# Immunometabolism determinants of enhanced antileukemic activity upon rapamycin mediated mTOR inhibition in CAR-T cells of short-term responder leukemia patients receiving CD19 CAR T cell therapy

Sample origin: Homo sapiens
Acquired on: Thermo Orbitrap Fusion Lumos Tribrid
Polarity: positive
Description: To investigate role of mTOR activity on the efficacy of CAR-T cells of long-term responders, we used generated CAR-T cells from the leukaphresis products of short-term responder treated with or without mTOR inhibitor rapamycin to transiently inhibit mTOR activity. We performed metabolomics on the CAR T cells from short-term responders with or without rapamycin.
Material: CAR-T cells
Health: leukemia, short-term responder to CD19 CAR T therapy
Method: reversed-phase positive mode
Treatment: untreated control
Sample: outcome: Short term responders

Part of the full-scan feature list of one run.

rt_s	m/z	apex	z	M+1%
86	286.0725	4.3e5	2	21
87	193.9300	8.4e5	-	-
87	238.9279	6.4e5	-	-
87	128.9507	5.7e5	-	-
87	113.9637	1.2e6	-	-
87	196.9325	4.7e5	-	-
87	172.9523	3.1e5	-	-
88	118.9426	1.0e6	-	-
89	152.0567	4.7e5	-	-
89	224.0634	4.6e5	-	-
89	141.0910	3.6e5	-	-
89	278.1234	2.0e6	1	10
89	135.9453	1.4e6	-	-
89	260.1129	8.7e5	1	11
89	157.0108	8.2e5	-	-
89	152.0473	5.7e5	-	-
89	125.9862	5.6e5	-	-
89	589.0440	3.3e5	-	-
89	210.9328	2.9e5	-	-
90	178.9928	4.7e5	-	-
91	146.0924	1.0e6	-	-
91	137.1325	7.0e5	-	-
91	157.0972	6.1e5	-	-
91	405.0094	3.1e5	-	-
91	139.9822	1.9e6	-	-
91	116.9662	9.0e5	-	-
91	215.9117	4.9e5	-	-
92	277.1031	4.0e5	-	-
93	560.0787	1.2e6	1	17
93	582.0609	5.7e5	1	21
93	630.0706	5.2e5	-	-
93	170.0424	3.3e5	-	-
94	139.0502	1.1e6	-	-
94	608.0889	4.5e5	-	-
94	317.2115	3.3e5	-	-
95	170.1003	1.6e6	-	-
95	127.1333	1.3e6	-	-
95	251.2657	4.8e5	-	-
95	273.2477	4.3e5	-	-
95	375.0955	3.8e5	-	-
95	290.0595	3.2e5	-	-
96	116.9661	9.4e5	-	-
96	450.1721	7.3e5	-	-
96	226.0613	3.0e5	-	-
98	468.0290	4.5e5	-	-
98	369.0070	4.1e5	-	-
98	511.9925	3.2e5	-	-
98	347.0252	2.0e6	1	12
98	392.0342	1.3e6	-	-
98	184.9856	6.5e5	-	-
98	128.9506	6.4e5	-	-
98	189.0734	5.1e5	-	-
98	490.0110	3.9e5	-	-
98	428.0083	3.3e5	-	-
98	223.0311	3.1e5	-	-
98	164.9480	3.1e5	-	-
98	386.0261	3.0e5	-	-
99	118.9426	1.7e6	-	-
99	163.9403	1.4e6	-	-
99	159.9691	9.9e5	-	-
99	695.1326	9.8e5	1	29
99	717.1144	7.9e5	1	26
99	222.0119	6.7e5	-	-
99	499.9660	6.7e5	-	-
99	446.9872	5.7e5	1	25
99	136.9532	4.5e5	-	-
99	401.9893	4.3e5	-	-
99	214.0256	4.0e5	-	-
99	437.9659	4.0e5	-	-
99	694.0875	3.8e5	-	-
99	146.9375	3.5e5	-	-
99	436.9583	3.3e5	-	-
99	144.9611	3.2e5	-	-
99	135.9453	1.6e6	-	-
99	116.9662	1.2e6	-	-
99	245.2296	1.1e6	-	-
99	125.9863	6.9e5	-	-
99	128.0192	5.1e5	-	-
99	107.9504	3.9e5	-	-
99	102.9703	3.8e5	-	-
99	139.0754	3.1e5	-	-
100	101.0028	5.8e5	-	-
101	118.9426	1.6e6	-	-
101	174.1489	4.5e5	-	-
101	139.9633	3.7e5	-	-
101	287.1832	1.9e6	-	-
101	664.1158	1.7e6	1	25
101	262.1286	1.2e6	-	-
101	190.9638	1.2e6	-	-
101	269.1726	1.0e6	-	-
101	135.0027	1.0e6	-	-
101	242.1839	8.8e5	-	-
101	169.0355	6.4e5	-	-
101	332.1532	4.6e5	-	-
101	178.9461	4.2e5	-	-
101	161.9610	3.8e5	-	-
101	247.1400	3.8e5	-	-
101	193.0019	3.7e5	-	-
101	171.1128	3.5e5	-	-
102	280.1390	2.0e6	1	11
102	330.0730	1.2e6	1	13
102	128.9507	1.1e6	-	-
102	174.9915	9.6e5	-	-
102	152.0706	9.1e5	1	12
102	207.9665	8.6e5	-	-
102	189.9560	7.2e5	-	-
102	158.1176	7.0e5	-	-
102	542.0680	5.6e5	-	-
102	331.9591	4.7e5	-	-
102	188.9874	4.0e5	-	-
102	104.0528	3.8e5	-	-
102	142.9819	3.4e5	-	-
102	251.9927	3.3e5	-	-
102	270.9927	2.9e5	-	-
102	315.0191	1.6e6	1	9
102	159.0277	1.1e6	-	-
102	170.9767	1.1e6	-	-
102	159.0138	7.1e5	-	-
102	242.9979	7.0e5	-	-
102	205.0287	4.3e5	-	-
102	133.9661	3.5e5	-	-
102	205.9872	3.4e5	-	-
102	177.0245	3.0e5	-	-
102	163.1230	3.0e5	-	-
103	349.0542	9.5e5	-	-
103	140.9871	8.1e5	-	-
103	386.0470	7.4e5	-	-
103	230.9826	6.7e5	-	-
103	130.9664	6.5e5	-	-
103	322.9642	5.2e5	-	-
103	128.9507	1.2e6	-	-
103	152.0568	4.8e5	-	-
103	132.0364	3.1e5	-	-
104	141.0148	6.5e5	-	-
105	130.0244	6.6e5	-	-
105	116.9661	5.8e5	-	-
106	256.9972	4.0e5	-	-
106	121.0396	3.3e5	-	-
106	348.9554	5.6e5	-	-
106	303.9581	5.5e5	-	-
106	139.0502	4.5e5	-	-
106	112.0139	3.8e5	-	-
106	150.0476	3.7e5	-	-
107	141.0151	2.1e6	1	6
107	151.0539	1.4e6	-	-
107	437.0753	1.3e6	1	16
107	314.0590	4.7e5	2	30
107	213.0797	4.4e5	-	-
107	295.0364	4.4e5	-	-
107	545.0069	4.1e5	-	-
107	459.0100	4.1e5	-	-
107	469.0122	4.0e5	-	-
107	281.0118	4.0e5	-	-
107	296.9840	3.5e5	-	-
107	503.9813	3.4e5	-	-
107	445.0164	3.0e5	-	-
108	218.0353	1.9e6	-	-
108	235.0154	1.7e6	1	7
108	402.0330	1.6e6	1	14
108	118.0862	1.3e6	-	-
108	437.0280	1.2e6	-	-
108	160.0320	1.1e6	-	-
108	216.0329	1.1e6	2	15
108	130.0245	9.4e5	1	9
108	140.0089	8.2e5	-	-
108	431.0583	6.9e5	-	-
108	133.0433	6.7e5	-	-
108	113.0202	6.6e5	-	-
108	142.0214	5.1e5	-	-
108	417.0696	4.9e5	-	-
108	265.0343	4.7e5	-	-
108	444.0279	3.5e5	-	-
108	529.0348	3.4e5	-	-
108	543.9999	3.3e5	-	-
108	309.9924	2.9e5	-	-
108	210.0609	5.5e5	-	-
108	424.0151	5.3e5	1	13
108	129.0182	4.9e5	-	-
108	147.5254	4.5e5	-	-
108	459.0573	4.2e5	1	19
108	223.9916	4.1e5	-	-
108	411.0684	4.0e5	-	-
108	114.0265	3.3e5	-	-
108	140.9820	3.0e5	-	-
109	286.9557	4.9e5	-	-
109	441.9978	4.6e5	-	-
109	276.9970	3.0e5	-	-
109	183.1017	2.9e5	-	-
109	247.0076	2.0e6	1	9
109	205.9809	4.6e5	-	-
111	153.0407	7.3e5	-	-
111	217.1048	4.6e5	-	-
111	122.0964	3.4e5	-	-
112	312.1114	4.2e5	-	-
112	172.9564	4.0e5	-	-
112	194.1176	5.2e5	-	-
113	123.0804	6.0e5	-	-
113	131.0316	4.4e5	-	-
113	182.9852	1.8e6	1	5
114	116.9661	5.9e5	-	-
115	125.9862	6.6e5	-	-
115	129.0528	5.6e5	-	-
115	130.9663	5.2e5	-	-
116	128.9507	8.3e5	-	-
117	129.0522	8.0e5	-	-
117	116.9661	7.1e5	-	-
117	131.0530	6.1e5	-	-
117	123.0804	5.7e5	-	-
118	137.1325	5.9e5	-	-
119	208.1544	5.6e5	-	-
119	142.9481	3.1e5	-	-
120	281.0744	4.2e5	-	-
120	335.0237	3.3e5	-	-
120	259.0925	1.2e6	1	10
120	229.9748	8.1e5	-	-
120	123.0440	5.8e5	-	-
120	227.9984	5.4e5	1	14
120	246.9774	5.3e5	-	-
120	174.0138	5.1e5	-	-
120	200.9722	4.5e5	-	-
120	140.9820	3.6e5	-	-
121	118.0862	1.2e6	-	-
121	128.9508	9.0e5	-	-
121	137.1324	5.7e5	-	-
121	130.9663	5.6e5	-	-
121	274.9723	5.1e5	-	-
121	204.0631	6.2e5	1	16
122	123.0440	1.0e6	1	12
122	147.0441	6.9e5	1	15
122	119.0491	5.3e5	1	15
122	122.0964	3.1e5	-	-
124	137.9869	4.6e5	-	-
124	125.9862	7.8e5	-	-
125	308.0820	1.2e6	2	25
125	128.9507	9.9e5	-	-
125	130.9664	6.7e5	-	-
125	135.9453	4.2e5	-	-
125	635.1410	3.9e5	1	24
125	140.9821	3.6e5	-	-
125	238.9278	3.0e5	-	-
125	484.1166	3.0e5	-	-
125	613.1590	2.0e6	1	28
125	123.0804	5.5e5	-	-
125	128.0192	4.7e5	-	-
125	236.9388	4.6e5	-	-
127	116.9662	7.9e5	-	-
127	128.0192	4.8e5	-	-
128	118.0862	1.4e6	-	-
128	130.9664	6.4e5	-	-
128	344.1339	4.6e5	1	28
128	151.0353	4.1e5	-	-
131	105.0484	5.7e5	-	-
131	137.1325	5.4e5	-	-
132	202.0325	1.0e6	-	-
132	263.0026	7.9e5	-	-
132	381.0344	5.4e5	1	14
132	334.0432	4.3e5	-	-
132	274.9552	4.2e5	-	-
132	333.9989	4.0e5	-	-
132	179.0166	3.8e5	-	-
133	167.0229	1.9e6	1	6
133	405.1093	1.7e6	1	13
133	267.0801	1.4e6	1	15
133	218.0050	1.2e6	1	6
133	395.9989	6.8e5	1	14
133	221.9761	5.5e5	1	10
133	191.0339	5.5e5	1	15
133	211.9916	5.4e5	-	-
133	328.0328	3.9e5	-	-
133	122.0332	3.1e5	-	-
133	244.0234	3.1e5	-	-
133	306.0422	3.1e5	-	-
133	105.0484	1.3e6	-	-
133	104.0422	1.1e6	-	-
133	289.0750	7.6e5	1	10
133	235.0077	5.2e5	-	-
133	389.1316	5.1e5	1	24
133	298.0226	4.5e5	-	-
133	305.0421	3.7e5	-	-
133	285.0908	3.4e5	1	19
133	311.0567	3.1e5	-	-
134	222.9839	1.6e6	-	-
134	145.0410	7.3e5	-	-
134	103.0359	3.9e5	-	-
134	429.0894	3.5e5	1	21
135	322.0769	1.5e6	1	14
135	202.9968	1.1e6	-	-
135	344.0275	5.1e5	-	-
135	340.0563	3.3e5	-	-
135	239.9866	8.7e5	-	-
135	344.0587	8.2e5	1	13
135	203.0080	3.6e5	-	-
136	181.0262	9.5e5	-	-
136	128.9507	8.5e5	-	-
136	226.0841	7.4e5	-	-
138	343.1471	7.2e5	-	-
138	125.9862	6.2e5	-	-
138	123.0804	5.5e5	-	-
139	135.9453	4.8e5	-	-
139	198.0873	1.7e6	1	9
139	128.0192	4.7e5	-	-
140	128.9508	1.0e6	-	-
140	126.1364	6.1e5	-	-
140	190.9931	2.9e5	-	-
141	113.9637	2.2e6	-	-
141	137.1325	6.0e5	-	-
141	130.9664	6.7e5	-	-
141	140.9821	3.7e5	1	15
143	128.0193	4.9e5	-	-
144	388.1096	4.2e5	2	33
146	126.1364	5.3e5	-	-
146	334.1024	2.9e5	2	27
146	137.1324	5.9e5	-	-
147	128.9507	1.0e6	-	-
147	135.9453	5.5e5	-	-
149	130.9665	7.3e5	-	-
149	128.0192	5.4e5	-	-
149	126.1364	4.8e5	-	-
149	137.1325	5.7e5	-	-
150	113.9636	2.1e6	-	-
150	126.1364	5.1e5	-	-
150	172.9772	2.9e5	-	-
151	139.9633	3.1e5	-	-
152	137.1325	5.7e5	-	-
152	135.9453	5.7e5	-	-
153	128.9508	1.1e6	-	-
154	125.9862	8.8e5	-	-
154	130.9664	7.9e5	-	-
154	268.1041	8.4e5	-	-
154	138.9860	4.9e5	-	-
156	126.1364	5.0e5	-	-
157	113.9639	1.9e6	-	-
159	126.1364	4.3e5	-	-
160	128.9508	1.1e6	-	-
160	135.9453	6.1e5	-	-
160	137.1325	5.8e5	-	-
161	110.0087	4.0e5	-	-
162	128.0193	5.8e5	-	-
162	130.0079	3.3e5	-	-
164	123.0804	4.6e5	-	-
167	126.1364	4.0e5	-	-
167	128.9507	1.0e6	1	3
167	137.9869	5.8e5	-	-
169	128.0192	6.2e5	-	-
170	167.1630	5.0e5	1	9
172	113.9637	2.1e6	-	-
173	294.1550	1.1e6	1	14
174	130.9664	7.4e5	-	-
174	140.9821	4.3e5	-	-
175	218.1388	1.2e6	-	-
176	125.9862	8.5e5	-	-
177	128.0192	5.8e5	-	-
177	123.0804	4.9e5	-	-
177	126.1365	3.8e5	-	-
177	113.9637	2.1e6	-	-
180	113.9637	2.0e6	-	-
180	128.9508	1.1e6	-	-
180	137.1325	6.0e5	-	-
180	156.9660	5.0e5	-	-
180	140.9821	4.0e5	-	-
181	116.9662	1.1e6	-	-
183	137.0458	1.1e6	-	-
184	232.9803	3.0e5	-	-
185	118.9426	4.5e5	-	-
186	276.1441	7.8e5	-	-
186	137.1325	6.1e5	-	-
187	113.9637	2.1e6	-	-
187	130.9664	7.1e5	-	-
187	269.0881	5.5e5	1	13
187	291.0702	5.2e5	1	12
187	139.9633	3.6e5	1	11
188	116.9662	1.3e6	-	-
188	118.0862	1.6e6	-	-
188	125.9862	9.5e5	-	-
188	137.9869	5.5e5	-	-
190	176.9720	4.2e5	-	-
192	137.1325	5.9e5	-	-
193	128.9508	1.1e6	1	3
193	128.0193	6.2e5	-	-
193	123.0804	4.9e5	-	-
194	217.9596	3.1e5	-	-
196	116.9662	1.2e6	-	-
196	125.9862	8.5e5	-	-
196	140.9820	3.6e5	-	-
196	118.9426	5.6e5	-	-
196	110.0087	4.4e5	-	-
197	137.1325	6.1e5	-	-
199	135.9454	9.9e5	-	-
199	118.9426	5.5e5	-	-
199	110.0087	4.5e5	-	-
202	137.9869	5.3e5	-	-
202	125.9862	9.2e5	-	-
202	130.9664	7.0e5	-	-
202	138.9860	5.1e5	-	-
202	140.9821	3.7e5	-	-
203	116.9662	1.4e6	-	-
203	137.1325	6.3e5	-	-
204	135.9453	9.7e5	-	-
205	130.9664	7.2e5	-	-
205	113.9637	2.1e6	-	-
